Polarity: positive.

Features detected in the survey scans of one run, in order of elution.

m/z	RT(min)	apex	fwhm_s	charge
284.919	15.75	4.5e1	8	-
482.471	15.75	2.5e1	5	-
620.619	15.75	2.4e1	6	-
520.497	15.75	2.0e1	5	-
772.493	15.75	1.5e1	6	-
124.962	15.75	1.0e1	7	-
566.571	15.76	3.9e1	3	-
146.985	15.76	3.4e1	8	-
101.012	15.76	2.6e1	16	-
758.508	15.76	1.6e1	4	-
105.961	15.76	8.1e0	3	-
593.586	15.77	1.8e1	6	-
494.153	15.77	1.0e1	2	-
246.887	15.77	9.1e0	5	-
552.055	15.77	5.1e0	4	-
186.984	15.78	4.3e1	3	-
618.610	15.78	2.6e1	3	-
690.686	15.78	1.0e1	5	-
580.580	15.79	3.6e1	7	-
604.589	15.79	3.1e1	6	-
548.519	15.79	3.1e1	9	-
554.563	15.79	3.0e1	5	-
608.442	15.79	2.7e1	3	-
522.509	15.79	2.7e1	4	-
494.486	15.79	1.9e1	4	-
506.464	15.79	1.7e1	4	-
532.490	15.79	1.4e1	4	-
754.383	15.79	1.0e1	3	-
629.602	15.79	9.3e0	6	-
616.584	15.80	2.3e1	2	-
546.497	15.80	1.5e1	3	-
575.551	15.80	1.2e1	7	-
157.090	15.80	7.6e0	5	-
622.629	15.80	2.4e1	7	-
498.497	15.80	1.8e1	10	-
493.142	15.80	1.8e1	5	-
113.518	15.80	1.3e1	8	-
564.556	15.81	4.2e1	9	-
588.557	15.81	2.7e1	5	-
138.980	15.81	2.6e1	7	-
